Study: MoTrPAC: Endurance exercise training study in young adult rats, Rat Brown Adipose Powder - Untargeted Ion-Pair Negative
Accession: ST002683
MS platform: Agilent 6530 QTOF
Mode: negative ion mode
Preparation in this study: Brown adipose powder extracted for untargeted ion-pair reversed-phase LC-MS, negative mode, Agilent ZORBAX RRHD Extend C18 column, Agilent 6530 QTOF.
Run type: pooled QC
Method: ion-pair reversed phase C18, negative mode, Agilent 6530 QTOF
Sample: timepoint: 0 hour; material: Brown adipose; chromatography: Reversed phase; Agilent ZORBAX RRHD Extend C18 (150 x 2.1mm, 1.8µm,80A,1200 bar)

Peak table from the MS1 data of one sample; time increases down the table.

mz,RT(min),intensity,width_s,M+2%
304.103,2.24,2.5e3,9,-
509.105,2.24,2.5e3,8,-
513.112,2.24,2.1e3,9,-
523.051,2.24,2.0e3,7,-
460.013,2.26,2.7e3,12,-
296.007,2.26,2.3e3,8,-
579.156,2.26,2.1e3,7,-
468.137,2.26,2.0e3,6,-
636.061,2.28,2.1e3,12,-
410.938,2.28,2.0e3,11,-
421.061,2.28,1.9e3,10,-
545.019,2.29,3.3e3,5,-
498.984,2.29,2.6e3,6,-
455.995,2.29,2.2e3,16,-
632.958,2.29,2.2e3,4,-
368.923,2.29,2.2e3,12,-
326.988,2.29,2.2e3,12,-
540.106,2.31,3.8e3,25,-
217.854,2.31,3.5e3,72,-
416.977,2.31,2.6e3,6,-
658.945,2.31,1.9e3,7,-
703.017,2.33,2.4e3,5,-
712.043,2.33,2.2e3,13,-
570.047,2.33,2.2e3,14,-
427.996,2.33,2.1e3,23,-
508.019,2.33,2.1e3,19,-
422.999,2.33,2.0e3,6,-
716.071,2.33,2.0e3,14,-
652.058,2.33,1.9e3,8,-
670.032,2.33,1.9e3,27,-
546.040,2.34,6.1e3,24,-
552.059,2.34,6.1e3,25,-
464.037,2.34,4.4e3,19,-
610.073,2.34,3.6e3,25,-
616.091,2.34,3.2e3,21,-
630.041,2.34,3.0e3,25,-
548.038,2.34,2.9e3,25,-
549.050,2.34,2.9e3,22,-
506.023,2.34,2.8e3,19,-
371.083,2.34,2.4e3,22,-
646.022,2.34,2.3e3,21,-
494.075,2.34,2.0e3,8,-
534.086,2.36,7.8e3,25,-
345.991,2.36,4.6e3,13,-
446.066,2.36,4.0e3,23,-
699.115,2.36,3.4e3,11,-
565.146,2.36,2.7e3,8,-
256.847,2.36,2.5e3,20,-
681.143,2.36,2.3e3,17,-
555.067,2.36,2.2e3,21,-
61.989,2.36,2.1e3,22,-
543.039,2.36,2.0e3,12,-
466.038,2.36,2.0e3,14,-
812.178,2.36,1.9e3,5,-
218.111,2.38,7.8e3,11,-
114.935,2.38,7.6e3,13,-
458.102,2.38,6.3e3,24,-
605.160,2.38,6.0e3,11,-
118.928,2.38,4.6e3,18,-
505.087,2.38,4.1e3,11,-
472.053,2.38,3.9e3,23,-
599.142,2.38,3.6e3,11,-
379.120,2.38,3.6e3,6,-
517.138,2.38,3.3e3,10,-
352.010,2.38,3.2e3,13,-
588.114,2.38,3.1e3,5,-
539.016,2.38,3.1e3,4,-
688.185,2.38,2.8e3,6,-
452.193,2.38,2.7e3,6,-
435.036,2.38,2.6e3,7,-
277.084,2.38,2.4e3,5,-
601.359,2.38,2.4e3,5,-
303.046,2.38,2.4e3,9,-
527.068,2.38,2.3e3,8,-
858.212,2.38,2.2e3,6,-
670.215,2.38,2.0e3,6,-
711.156,2.38,2.0e3,8,-
512.040,2.38,1.9e3,14,-
371.189,2.39,8.1e3,8,-
423.084,2.39,7.3e3,7,-
589.320,2.39,7.1e3,6,-
594.230,2.39,6.5e3,7,-
453.193,2.39,6.4e3,9,-
530.198,2.39,6.4e3,5,-
536.218,2.39,6.3e3,6,-
465.146,2.39,6.2e3,9,-
383.143,2.39,5.5e3,7,49
270.005,2.39,5.4e3,10,-
595.339,2.39,5.1e3,6,-
100.933,2.39,5.0e3,17,-
454.215,2.39,4.8e3,5,-
618.222,2.39,4.7e3,7,-
295.204,2.39,4.5e3,5,-
576.161,2.39,4.3e3,8,-
429.103,2.39,4.3e3,6,-
308.046,2.39,4.1e3,11,-
312.069,2.39,4.1e3,11,-
677.343,2.39,3.8e3,6,-
246.028,2.39,3.8e3,11,-
665.304,2.39,3.7e3,5,-
